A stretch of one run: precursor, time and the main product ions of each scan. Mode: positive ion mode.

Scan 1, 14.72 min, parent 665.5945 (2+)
{"x": [383.398, 100.112, 381.383, 647.643, 384.325, 366.374, 364.356, 105.070, 117.139, 131.086], "abundance": [100, 92, 82, 56, 31, 24, 19, 17, 11, 8]}

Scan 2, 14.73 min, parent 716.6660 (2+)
{"x": [386.341, 384.326, 105.070, 401.352, 403.366, 614.141, 215.330, 385.327, 114.746, 68.008], "abundance": [100, 86, 53, 31, 23, 18, 16, 16, 15, 14]}

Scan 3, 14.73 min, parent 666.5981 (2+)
{"x": [100.112, 648.646, 382.385, 384.400, 381.382, 383.400, 117.139, 131.085, 655.552, 173.478], "abundance": [100, 98, 77, 76, 57, 47, 27, 22, 22, 21]}

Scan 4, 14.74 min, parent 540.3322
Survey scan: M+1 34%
{"x": [168.018, 88.987, 242.160, 88.976, 72.073], "abundance": [100, 97, 94, 93, 91]}

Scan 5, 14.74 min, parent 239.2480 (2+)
{"x": [239.248, 157.169, 89.059, 74.940, 74.626, 87.758, 77.315, 53.716, 58.648, 54.267], "abundance": [100, 11, 5, 3, 2, 2, 2, 2, 2, 2]}

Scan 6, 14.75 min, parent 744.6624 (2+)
{"x": [384.326, 105.070, 401.352, 399.337, 382.310, 663.579, 386.342, 681.586, 417.347, 117.070], "abundance": [100, 51, 43, 42, 38, 28, 27, 24, 22, 20]}

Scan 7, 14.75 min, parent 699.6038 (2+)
{"x": [384.326, 105.070, 401.352, 382.312, 399.336, 663.581, 117.070, 131.085, 355.301, 400.321], "abundance": [100, 64, 56, 43, 29, 22, 22, 21, 19, 13]}

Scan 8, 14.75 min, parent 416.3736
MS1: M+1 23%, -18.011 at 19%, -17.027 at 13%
{"x": [331.066, 201.200, 154.910, 343.393, 178.871, 102.940, 60.031, 66.072, 52.985], "abundance": [100, 93, 90, 90, 81, 81, 69, 68, 66]}

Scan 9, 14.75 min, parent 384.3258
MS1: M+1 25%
{"x": [103.075, 73.028, 59.049, 332.236, 108.965, 134.882, 120.986, 76.886, 52.980], "abundance": [100, 79, 68, 59, 56, 50, 50, 48, 42]}

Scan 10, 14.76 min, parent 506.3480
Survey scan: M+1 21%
{"x": [73.118, 173.535, 129.726, 54.551, 67.660, 62.936, 53.897], "abundance": [100, 77, 77, 69, 68, 67, 63]}

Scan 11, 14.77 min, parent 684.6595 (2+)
{"x": [648.638, 385.328, 383.389, 382.387, 384.325, 100.112, 384.392, 402.355, 381.382, 105.070], "abundance": [100, 88, 71, 70, 61, 59, 37, 31, 30, 29]}

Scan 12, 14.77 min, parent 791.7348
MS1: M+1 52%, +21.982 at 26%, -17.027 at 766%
{"x": [111.092], "abundance": [100]}

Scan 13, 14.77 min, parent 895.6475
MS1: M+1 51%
{"x": [195.036, 116.968, 91.991, 384.325, 148.090, 230.193, 105.088, 152.990], "abundance": [100, 40, 9, 7, 5, 5, 4, 4]}

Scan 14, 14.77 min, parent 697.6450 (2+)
{"x": [100.112, 381.385, 379.367, 397.378, 643.614, 364.357, 661.620, 367.710, 608.085, 535.792], "abundance": [100, 81, 40, 39, 32, 30, 27, 21, 21, 20]}

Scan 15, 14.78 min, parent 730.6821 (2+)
{"x": [386.341, 384.326, 105.070, 401.352, 403.368, 385.329, 131.085, 413.360, 117.070, 412.356], "abundance": [100, 67, 47, 30, 24, 17, 15, 14, 12, 9]}

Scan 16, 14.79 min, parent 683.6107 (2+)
{"x": [382.387, 647.635, 100.112, 383.390, 381.383, 384.325, 365.360, 101.115, 117.139, 366.363], "abundance": [100, 97, 71, 64, 39, 38, 23, 18, 14, 14]}

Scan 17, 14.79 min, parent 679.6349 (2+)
{"x": [100.112, 381.382, 643.615, 379.368, 661.622, 364.354, 397.375, 117.139, 128.230, 178.391], "abundance": [100, 92, 70, 60, 48, 37, 33, 26, 24, 24]}

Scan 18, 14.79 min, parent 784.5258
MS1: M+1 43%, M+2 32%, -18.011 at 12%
{"x": [184.073, 86.096, 91.997, 267.722, 216.272, 139.125, 70.039], "abundance": [100, 9, 6, 5, 5, 4, 4]}

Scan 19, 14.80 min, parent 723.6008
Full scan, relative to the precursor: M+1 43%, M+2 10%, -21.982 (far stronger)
{"x": [723.600, 59.049, 478.255, 205.951, 403.980, 442.054, 353.288, 91.992, 183.929, 139.879], "abundance": [100, 4, 3, 3, 3, 3, 3, 3, 3, 3]}

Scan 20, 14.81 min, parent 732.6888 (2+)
{"x": [384.326, 401.352, 105.070, 131.085, 665.598, 355.299, 387.344, 117.070, 386.337, 145.101], "abundance": [100, 55, 23, 16, 16, 14, 10, 10, 8, 6]}

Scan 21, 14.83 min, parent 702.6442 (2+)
{"x": [385.329, 384.325, 402.355, 105.070, 401.352, 131.085, 117.070, 666.598, 356.302, 355.299], "abundance": [100, 78, 49, 36, 35, 25, 17, 14, 13, 13]}

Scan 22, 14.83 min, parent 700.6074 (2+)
{"x": [105.070, 384.326, 385.328, 131.085, 664.587, 399.336, 593.330, 293.599, 88.954, 244.940], "abundance": [100, 88, 88, 45, 43, 39, 26, 26, 23, 22]}

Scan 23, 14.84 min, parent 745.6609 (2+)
{"x": [384.326, 401.352, 105.070, 385.331, 402.361, 664.579, 117.070, 131.085, 355.298, 91.991], "abundance": [100, 73, 47, 42, 18, 17, 17, 14, 14, 14]}

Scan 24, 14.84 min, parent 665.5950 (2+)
{"x": [381.383, 383.399, 100.112, 647.644, 384.328, 366.373, 117.138, 364.356, 105.070, 117.070], "abundance": [100, 98, 93, 83, 26, 25, 23, 22, 10, 9]}

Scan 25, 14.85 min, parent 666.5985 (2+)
{"x": [648.644, 100.112, 381.385, 382.387, 384.401, 383.397, 117.139, 385.327, 101.115, 364.362], "abundance": [100, 98, 60, 58, 49, 39, 26, 22, 21, 16]}

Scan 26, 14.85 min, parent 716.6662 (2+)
{"x": [386.340, 384.325, 105.070, 401.351, 403.368, 358.309, 341.845, 558.266, 686.828, 415.941], "abundance": [100, 64, 53, 36, 23, 21, 17, 16, 16, 15]}

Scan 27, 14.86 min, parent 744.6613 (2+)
{"x": [384.325, 401.353, 105.070, 382.310, 399.336, 663.581, 386.339, 131.085, 355.298, 59.049], "abundance": [100, 60, 53, 37, 36, 25, 24, 24, 15, 15]}

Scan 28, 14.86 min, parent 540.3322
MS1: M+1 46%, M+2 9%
{"x": [515.982, 167.620, 151.302, 142.349, 361.935, 205.272, 172.373, 64.397, 53.672], "abundance": [100, 94, 94, 88, 87, 86, 85, 81, 77]}

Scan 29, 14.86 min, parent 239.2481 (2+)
{"x": [239.248, 157.170, 89.060, 179.107, 184.790, 167.148, 107.138, 143.729, 50.999, 89.037], "abundance": [100, 7, 5, 3, 3, 2, 2, 2, 2, 2]}

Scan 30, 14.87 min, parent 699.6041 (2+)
{"x": [384.325, 105.070, 382.311, 401.354, 399.336, 131.085, 663.578, 355.298, 417.346, 91.998], "abundance": [100, 49, 45, 42, 25, 24, 21, 21, 21, 19]}

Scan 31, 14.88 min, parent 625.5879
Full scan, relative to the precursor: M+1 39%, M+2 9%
{"x": [308.294, 307.309, 325.323, 589.571, 313.306, 164.153, 67.917, 155.116, 70.101], "abundance": [100, 45, 34, 13, 7, 7, 7, 7, 6]}

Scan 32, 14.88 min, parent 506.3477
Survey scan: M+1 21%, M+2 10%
{"x": [242.851, 355.705, 142.153, 399.993], "abundance": [100, 98, 91, 82]}

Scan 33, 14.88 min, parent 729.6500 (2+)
{"x": [384.325, 412.356, 105.070, 401.352, 429.383, 131.085, 117.070, 355.299, 383.332, 145.101], "abundance": [100, 87, 42, 42, 38, 32, 28, 15, 13, 12]}

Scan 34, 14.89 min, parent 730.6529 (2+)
{"x": [386.341, 384.326, 105.070, 401.352, 403.368, 413.360, 131.085, 385.328, 117.070, 355.299], "abundance": [100, 66, 46, 30, 26, 13, 13, 13, 11, 10]}

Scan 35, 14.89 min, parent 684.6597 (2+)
{"x": [648.638, 383.389, 382.387, 385.328, 100.112, 384.324, 384.394, 105.070, 402.353, 131.085], "abundance": [100, 91, 88, 82, 79, 56, 48, 43, 29, 27]}

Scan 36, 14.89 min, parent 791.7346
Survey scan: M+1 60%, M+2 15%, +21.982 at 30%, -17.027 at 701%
{"x": [111.092, 89.107, 422.342], "abundance": [100, 4, 4]}

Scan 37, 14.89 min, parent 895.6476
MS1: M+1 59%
{"x": [195.036, 116.968, 384.326, 726.757, 421.449, 68.096, 393.022, 191.842], "abundance": [100, 44, 10, 6, 5, 5, 5, 4]}

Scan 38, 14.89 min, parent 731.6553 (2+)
{"x": [387.344, 386.341, 105.070, 385.329, 384.325, 402.355, 404.370, 401.353, 131.085, 106.073], "abundance": [100, 81, 66, 60, 49, 29, 26, 23, 19, 16]}

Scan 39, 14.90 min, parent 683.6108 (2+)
{"x": [382.387, 647.635, 383.390, 100.112, 384.326, 381.383, 365.359, 101.115, 105.070, 401.352], "abundance": [100, 94, 76, 71, 49, 40, 21, 19, 16, 14]}

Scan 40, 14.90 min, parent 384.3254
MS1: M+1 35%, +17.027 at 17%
{"x": [73.028, 59.049, 177.893, 229.828], "abundance": [100, 96, 65, 64]}

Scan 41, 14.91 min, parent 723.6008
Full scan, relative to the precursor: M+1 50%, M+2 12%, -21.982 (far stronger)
{"x": [723.600, 483.473, 485.340, 355.068, 366.760, 521.188, 487.718, 425.447, 665.022, 280.309], "abundance": [100, 4, 4, 3, 3, 3, 3, 3, 3, 3]}

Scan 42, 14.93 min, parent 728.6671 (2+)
{"x": [384.325, 401.352, 105.070, 91.991, 647.632, 355.297, 391.165, 253.589, 382.381, 191.061], "abundance": [100, 46, 33, 24, 19, 18, 15, 14, 14, 14]}

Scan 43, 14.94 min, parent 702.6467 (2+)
{"x": [385.329, 384.325, 402.355, 401.352, 105.070, 131.085, 117.070, 666.600, 356.301, 355.300], "abundance": [100, 74, 42, 34, 33, 24, 16, 13, 12, 11]}

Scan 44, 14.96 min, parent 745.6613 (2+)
{"x": [384.325, 401.352, 385.329, 105.070, 665.593, 131.086, 355.299, 383.314, 402.357, 382.311], "abundance": [100, 65, 39, 34, 28, 25, 19, 17, 15, 12]}

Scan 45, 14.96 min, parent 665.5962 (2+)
{"x": [383.399, 381.383, 100.112, 647.643, 364.358, 366.373, 384.327, 117.138, 105.070, 131.086], "abundance": [100, 96, 83, 59, 29, 26, 23, 16, 10, 8]}

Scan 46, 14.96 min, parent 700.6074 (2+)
{"x": [384.324, 105.070, 385.329, 402.353, 131.085, 650.473, 382.312, 383.313, 584.409, 621.452], "abundance": [100, 77, 74, 41, 36, 32, 28, 27, 27, 27]}

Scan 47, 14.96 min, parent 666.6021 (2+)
{"x": [648.647, 100.112, 384.403, 382.389, 381.383, 383.399, 367.374, 365.361, 117.139, 410.567], "abundance": [100, 95, 88, 69, 43, 42, 29, 26, 26, 17]}

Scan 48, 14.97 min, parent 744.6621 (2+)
{"x": [384.325, 105.070, 401.352, 382.309, 399.336, 386.340, 131.085, 417.347, 663.575, 355.299], "abundance": [100, 55, 44, 41, 32, 25, 19, 19, 19, 19]}

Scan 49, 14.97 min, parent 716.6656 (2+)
{"x": [386.341, 384.325, 105.070, 403.366, 358.308, 401.351, 131.085, 215.081, 356.162, 356.548], "abundance": [100, 61, 54, 31, 28, 28, 16, 14, 14, 13]}

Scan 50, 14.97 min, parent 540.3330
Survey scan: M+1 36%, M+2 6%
{"x": [91.998, 337.025, 202.145, 328.788, 94.049, 76.913], "abundance": [100, 76, 73, 69, 67, 66]}

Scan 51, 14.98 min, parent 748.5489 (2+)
{"x": [385.329, 402.355, 384.325, 386.332, 403.358, 401.352, 105.070, 184.073, 667.605, 131.085], "abundance": [100, 57, 51, 51, 33, 28, 27, 25, 24, 21]}

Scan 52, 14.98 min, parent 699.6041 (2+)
{"x": [384.325, 105.070, 401.351, 382.311, 399.335, 417.347, 122.096, 117.070, 131.085, 355.300], "abundance": [100, 69, 46, 45, 38, 27, 24, 20, 19, 19]}

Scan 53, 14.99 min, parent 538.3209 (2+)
{"x": [143.613, 91.998, 209.715, 70.416, 98.286, 122.465, 61.668, 52.576], "abundance": [100, 97, 83, 78, 70, 67, 60, 54]}

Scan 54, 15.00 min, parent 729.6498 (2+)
{"x": [384.326, 412.357, 105.070, 401.352, 429.383, 131.086, 117.070, 693.628, 145.101, 355.298], "abundance": [100, 90, 45, 44, 36, 34, 27, 14, 13, 12]}

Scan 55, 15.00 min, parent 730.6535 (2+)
{"x": [386.341, 384.326, 105.070, 401.352, 403.368, 131.085, 385.329, 117.070, 667.613, 413.360], "abundance": [100, 59, 44, 28, 21, 13, 11, 10, 8, 8]}

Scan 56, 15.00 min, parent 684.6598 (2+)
{"x": [648.639, 383.389, 385.329, 382.386, 100.112, 384.325, 105.070, 401.350, 101.116, 131.085], "abundance": [100, 80, 63, 58, 56, 53, 43, 32, 29, 27]}

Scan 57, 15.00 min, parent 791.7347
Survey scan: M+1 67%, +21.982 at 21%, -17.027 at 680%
{"x": [111.092], "abundance": [100]}

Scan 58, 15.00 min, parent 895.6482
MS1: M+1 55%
{"x": [195.036, 116.968, 804.906, 695.901, 134.978, 198.822, 215.753], "abundance": [100, 48, 8, 7, 6, 5, 5]}

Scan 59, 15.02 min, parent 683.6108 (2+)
{"x": [647.635, 382.386, 383.390, 100.112, 384.326, 381.383, 365.361, 101.115, 366.363, 105.070], "abundance": [100, 99, 73, 68, 47, 43, 21, 20, 17, 13]}

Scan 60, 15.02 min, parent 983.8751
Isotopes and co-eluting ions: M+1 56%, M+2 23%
{"x": [384.326, 401.352, 665.589, 799.598, 168.124, 350.184, 354.923, 123.041, 443.998], "abundance": [100, 56, 26, 15, 13, 13, 13, 13, 13]}

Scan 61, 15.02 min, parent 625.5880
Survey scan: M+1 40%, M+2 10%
{"x": [308.294, 325.319, 307.310, 589.561, 91.866, 89.021, 265.230, 51.037], "abundance": [100, 38, 30, 15, 10, 8, 7, 6]}

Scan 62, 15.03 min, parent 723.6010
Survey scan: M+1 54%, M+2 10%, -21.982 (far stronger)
{"x": [723.600, 283.007, 213.882, 233.119, 93.979, 60.061], "abundance": [100, 4, 3, 3, 3, 2]}

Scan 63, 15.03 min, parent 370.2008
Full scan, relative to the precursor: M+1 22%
{"x": [370.200, 325.330, 84.081, 199.189, 86.060, 272.269, 126.072, 89.101, 99.024, 245.124], "abundance": [100, 10, 7, 5, 5, 5, 4, 4, 4, 4]}

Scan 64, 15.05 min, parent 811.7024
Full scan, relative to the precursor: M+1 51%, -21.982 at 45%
{"x": [111.092, 184.074, 91.991], "abundance": [100, 15, 6]}

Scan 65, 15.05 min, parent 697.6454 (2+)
{"x": [100.112, 397.380, 381.384, 643.616, 423.242, 117.138, 483.272, 379.366, 497.400, 174.426], "abundance": [100, 87, 76, 46, 33, 32, 32, 32, 30, 29]}

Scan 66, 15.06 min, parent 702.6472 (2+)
{"x": [385.329, 384.326, 402.355, 105.070, 401.352, 131.085, 117.070, 358.310, 356.303, 666.600], "abundance": [100, 71, 46, 36, 35, 24, 18, 13, 12, 12]}

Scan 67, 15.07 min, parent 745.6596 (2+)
{"x": [384.326, 401.354, 105.070, 385.329, 665.591, 131.085, 402.356, 122.096, 386.340, 682.594], "abundance": [100, 54, 35, 29, 18, 16, 13, 12, 12, 11]}

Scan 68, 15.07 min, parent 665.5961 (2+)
{"x": [381.383, 383.399, 100.112, 647.644, 364.357, 117.139, 384.326, 366.373, 105.070, 131.086], "abundance": [100, 84, 82, 62, 25, 21, 21, 19, 11, 7]}

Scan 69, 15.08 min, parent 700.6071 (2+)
{"x": [105.070, 384.324, 131.086, 402.355, 385.329, 400.337, 356.302, 401.350, 117.070, 333.618], "abundance": [100, 69, 41, 37, 32, 31, 29, 28, 27, 25]}

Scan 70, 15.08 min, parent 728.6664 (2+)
{"x": [384.325, 401.352, 382.387, 117.070, 105.070, 665.601, 100.112, 131.085, 647.628, 83.698], "abundance": [100, 48, 19, 18, 16, 15, 13, 13, 13, 12]}

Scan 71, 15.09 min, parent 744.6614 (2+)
{"x": [384.326, 105.070, 399.336, 386.340, 401.351, 663.580, 382.312, 417.343, 681.588, 355.301], "abundance": [100, 52, 46, 45, 41, 36, 25, 20, 14, 13]}

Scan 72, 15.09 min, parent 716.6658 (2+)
{"x": [384.327, 105.070, 386.342, 401.350, 355.298, 358.311, 696.720, 91.992, 403.366, 387.969], "abundance": [100, 96, 86, 45, 26, 22, 22, 21, 19, 18]}

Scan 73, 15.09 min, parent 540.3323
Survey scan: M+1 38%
{"x": [215.880, 77.499, 66.625, 73.493, 54.416], "abundance": [100, 100, 90, 87, 85]}

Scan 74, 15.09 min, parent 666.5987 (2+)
{"x": [384.403, 100.112, 648.646, 382.387, 383.398, 381.383, 385.328, 365.359, 101.115, 117.138], "abundance": [100, 94, 91, 77, 44, 44, 23, 21, 19, 19]}

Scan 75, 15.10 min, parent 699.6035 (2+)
{"x": [384.325, 105.070, 382.310, 399.337, 401.352, 131.085, 417.346, 117.070, 663.583, 355.300], "abundance": [100, 59, 47, 45, 40, 30, 29, 27, 20, 17]}

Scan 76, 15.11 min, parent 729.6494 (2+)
{"x": [384.325, 412.356, 401.353, 105.070, 429.383, 131.085, 117.070, 693.626, 355.298, 145.101], "abundance": [100, 91, 52, 51, 42, 32, 24, 14, 14, 14]}

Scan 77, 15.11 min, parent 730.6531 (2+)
{"x": [386.341, 384.326, 105.070, 401.352, 403.367, 131.085, 117.070, 355.298, 667.616, 385.328], "abundance": [100, 60, 43, 28, 22, 14, 9, 9, 8, 7]}

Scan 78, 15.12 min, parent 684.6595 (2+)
{"x": [648.636, 383.390, 385.329, 382.386, 384.325, 105.070, 100.112, 384.393, 402.353, 101.115], "abundance": [100, 91, 70, 66, 51, 45, 42, 29, 25, 25]}

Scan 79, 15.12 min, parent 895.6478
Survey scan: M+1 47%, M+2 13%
{"x": [195.036, 116.968, 384.323, 433.016, 354.963, 111.120, 514.978], "abundance": [100, 42, 13, 7, 6, 6, 5]}

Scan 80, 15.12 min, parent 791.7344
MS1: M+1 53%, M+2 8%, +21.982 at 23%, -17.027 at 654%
{"x": [111.092], "abundance": [100]}

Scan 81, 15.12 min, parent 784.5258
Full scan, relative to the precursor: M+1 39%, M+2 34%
{"x": [184.073, 86.096, 68.098, 261.796, 187.970, 123.849, 141.116], "abundance": [100, 6, 6, 5, 5, 5, 4]}

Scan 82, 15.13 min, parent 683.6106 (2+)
{"x": [647.635, 382.387, 100.112, 383.390, 384.325, 381.383, 365.359, 101.115, 401.353, 117.139], "abundance": [100, 100, 65, 63, 44, 40, 21, 17, 16, 14]}

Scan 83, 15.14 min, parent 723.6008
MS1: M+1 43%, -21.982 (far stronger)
{"x": [723.600, 234.484, 109.220, 320.593, 102.977, 125.700, 191.024, 54.098, 78.683, 67.644], "abundance": [100, 3, 3, 3, 3, 3, 3, 3, 3, 3]}

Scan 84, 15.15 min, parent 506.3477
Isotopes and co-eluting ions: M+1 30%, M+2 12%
{"x": [477.752, 68.068, 217.000, 184.230, 72.093, 63.959], "abundance": [100, 97, 95, 93, 86, 72]}

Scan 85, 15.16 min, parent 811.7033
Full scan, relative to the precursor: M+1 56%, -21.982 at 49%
{"x": [111.092, 184.072], "abundance": [100, 13]}

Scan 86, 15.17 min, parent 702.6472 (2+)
{"x": [385.329, 384.325, 402.355, 105.070, 401.352, 131.085, 117.070, 358.310, 666.600, 356.302], "abundance": [100, 82, 47, 36, 33, 23, 21, 18, 14, 13]}

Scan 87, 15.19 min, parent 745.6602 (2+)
{"x": [384.326, 401.354, 105.070, 385.328, 402.356, 131.086, 664.587, 91.992, 117.070, 382.311], "abundance": [100, 64, 43, 32, 20, 17, 17, 14, 13, 13]}

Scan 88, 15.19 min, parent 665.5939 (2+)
{"x": [383.399, 381.383, 100.112, 647.644, 364.356, 366.374, 384.327, 117.138, 105.070, 117.069], "abundance": [100, 96, 94, 64, 29, 20, 19, 17, 9, 4]}

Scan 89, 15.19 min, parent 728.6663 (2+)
{"x": [384.326, 401.352, 105.070, 117.069, 642.510, 100.167, 695.185, 107.181, 89.204, 513.640], "abundance": [100, 42, 22, 17, 11, 11, 11, 10, 10, 10]}

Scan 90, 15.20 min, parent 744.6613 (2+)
{"x": [384.325, 105.070, 386.342, 401.353, 382.311, 399.337, 131.085, 122.096, 417.347, 355.299], "abundance": [100, 67, 50, 47, 36, 24, 22, 22, 20, 19]}

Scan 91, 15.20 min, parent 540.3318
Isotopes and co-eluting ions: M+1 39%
{"x": [133.065, 478.089, 355.187, 433.354, 358.892, 180.883, 57.008], "abundance": [100, 90, 86, 85, 84, 81, 63]}

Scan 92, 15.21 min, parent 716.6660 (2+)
{"x": [386.342, 384.326, 105.070, 358.310, 401.351, 403.367, 355.295, 696.174, 131.085, 101.256], "abundance": [100, 56, 40, 17, 17, 15, 13, 10, 10, 8]}

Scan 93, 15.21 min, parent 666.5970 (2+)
{"x": [100.112, 648.645, 384.401, 382.387, 383.401, 381.383, 117.139, 364.357, 365.361, 697.747], "abundance": [100, 87, 65, 62, 51, 44, 22, 15, 14, 11]}

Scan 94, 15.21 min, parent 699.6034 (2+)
{"x": [384.326, 105.070, 382.310, 401.352, 399.336, 355.298, 117.070, 131.086, 417.346, 400.317], "abundance": [100, 53, 36, 32, 27, 20, 20, 19, 17, 11]}

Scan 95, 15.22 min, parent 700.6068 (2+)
{"x": [105.070, 384.325, 385.327, 402.357, 401.348, 664.578, 192.892, 356.281, 382.311, 73.300], "abundance": [100, 81, 78, 38, 31, 27, 26, 24, 24, 23]}

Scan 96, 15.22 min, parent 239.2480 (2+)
{"x": [239.248, 157.170, 89.059, 91.998, 63.592, 77.494, 87.997, 68.210, 72.695, 63.825], "abundance": [100, 9, 3, 2, 2, 2, 2, 2, 2, 1]}

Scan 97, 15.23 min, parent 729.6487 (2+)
{"x": [384.325, 412.357, 105.070, 401.352, 131.085, 117.070, 429.383, 355.298, 385.327, 145.101], "abundance": [100, 75, 51, 46, 40, 31, 31, 13, 12, 11]}

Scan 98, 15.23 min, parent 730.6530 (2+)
{"x": [386.341, 384.325, 105.070, 401.352, 403.368, 131.085, 117.070, 667.610, 355.298, 413.359], "abundance": [100, 64, 42, 26, 21, 11, 9, 8, 8, 7]}

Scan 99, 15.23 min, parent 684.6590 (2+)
{"x": [648.638, 385.329, 383.390, 382.388, 384.326, 100.112, 384.393, 401.353, 105.070, 381.384], "abundance": [100, 87, 82, 77, 76, 66, 39, 30, 28, 27]}

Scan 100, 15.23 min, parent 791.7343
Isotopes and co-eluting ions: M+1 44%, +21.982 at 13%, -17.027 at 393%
{"x": [111.092, 91.999], "abundance": [100, 6]}

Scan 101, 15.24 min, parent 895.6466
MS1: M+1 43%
{"x": [195.036, 116.968, 260.060, 401.353, 174.219, 409.433, 103.121, 96.853, 133.846], "abundance": [100, 36, 7, 7, 6, 6, 5, 5, 5]}

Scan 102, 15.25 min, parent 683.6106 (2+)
{"x": [382.386, 647.634, 383.390, 100.112, 384.325, 381.383, 101.115, 365.360, 105.070, 117.138], "abundance": [100, 91, 68, 66, 44, 42, 21, 21, 18, 16]}

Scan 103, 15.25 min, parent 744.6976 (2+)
{"x": [384.325, 401.350, 105.070, 386.340, 399.335, 382.309, 417.347, 663.579, 91.998, 355.298], "abundance": [100, 57, 51, 46, 33, 27, 23, 20, 18, 17]}

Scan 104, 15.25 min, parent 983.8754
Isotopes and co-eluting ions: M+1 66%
{"x": [384.326, 401.352, 665.592, 504.358, 388.241], "abundance": [100, 84, 51, 17, 14]}

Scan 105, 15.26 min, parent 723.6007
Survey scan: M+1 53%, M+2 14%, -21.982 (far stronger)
{"x": [723.599, 593.984, 604.729, 271.298, 195.990, 97.863], "abundance": [100, 4, 4, 4, 4, 3]}

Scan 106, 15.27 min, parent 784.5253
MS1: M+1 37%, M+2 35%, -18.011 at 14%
{"x": [184.073, 86.096, 607.471, 649.281], "abundance": [100, 9, 4, 4]}

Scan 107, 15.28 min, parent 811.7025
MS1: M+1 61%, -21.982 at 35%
{"x": [111.091, 184.073], "abundance": [100, 8]}

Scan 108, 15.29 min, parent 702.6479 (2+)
{"x": [385.329, 384.326, 402.355, 105.070, 401.352, 131.085, 358.310, 117.070, 356.302, 355.299], "abundance": [100, 78, 44, 40, 36, 27, 19, 17, 14, 12]}

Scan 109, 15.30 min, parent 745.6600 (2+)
{"x": [384.325, 401.353, 105.070, 385.329, 131.085, 387.345, 402.356, 355.298, 664.587, 117.070], "abundance": [100, 72, 40, 25, 24, 24, 20, 16, 14, 14]}

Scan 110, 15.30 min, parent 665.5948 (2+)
{"x": [100.112, 383.399, 381.383, 647.645, 366.373, 364.357, 117.138, 384.326, 131.085, 105.070], "abundance": [100, 96, 90, 69, 22, 21, 20, 18, 7, 7]}

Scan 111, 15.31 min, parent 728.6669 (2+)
{"x": [384.325, 401.352, 131.086, 105.070, 382.385, 117.070, 355.295, 91.991, 537.377, 383.388], "abundance": [100, 53, 22, 19, 16, 15, 14, 13, 12, 12]}

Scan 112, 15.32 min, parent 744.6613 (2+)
{"x": [384.325, 105.070, 401.353, 386.341, 382.310, 399.335, 663.579, 131.086, 403.369, 355.299], "abundance": [100, 56, 46, 43, 28, 26, 19, 18, 17, 16]}

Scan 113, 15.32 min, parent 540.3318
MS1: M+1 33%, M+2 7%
{"x": [260.008, 144.181, 479.429, 129.066, 57.922, 405.953, 68.010], "abundance": [100, 98, 96, 85, 84, 83, 75]}

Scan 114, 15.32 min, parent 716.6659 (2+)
{"x": [386.340, 384.325, 105.070, 401.351, 358.309, 403.365, 131.085, 667.604, 735.732, 395.467], "abundance": [100, 81, 61, 36, 36, 20, 13, 13, 11, 11]}

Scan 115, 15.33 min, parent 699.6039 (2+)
{"x": [384.326, 105.070, 382.311, 131.086, 401.353, 399.336, 417.346, 117.069, 663.583, 355.297], "abundance": [100, 67, 48, 31, 29, 28, 21, 19, 16, 13]}

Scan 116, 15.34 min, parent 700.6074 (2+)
{"x": [384.324, 385.327, 105.070, 402.358, 645.342, 243.433, 383.317, 415.646, 91.987, 347.569], "abundance": [100, 43, 42, 41, 33, 31, 28, 27, 24, 23]}

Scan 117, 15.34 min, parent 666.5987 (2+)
{"x": [100.112, 648.647, 382.386, 384.402, 381.383, 383.400, 117.139, 366.375, 365.359, 101.115], "abundance": [100, 91, 79, 73, 58, 53, 23, 19, 16, 16]}

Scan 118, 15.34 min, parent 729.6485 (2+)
{"x": [384.325, 412.356, 401.353, 105.070, 429.383, 131.085, 117.070, 145.101, 385.326, 355.299], "abundance": [100, 97, 50, 47, 37, 37, 30, 17, 14, 14]}

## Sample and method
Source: Homo sapiens
Acquired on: Thermo Q Exactive Orbitrap
Run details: method: reversed phase C30, positive mode; strain: A549; treatment: 13C3 serine tracer; time: 24 hours; genotype: wild type; material: lung cancer cells
Study: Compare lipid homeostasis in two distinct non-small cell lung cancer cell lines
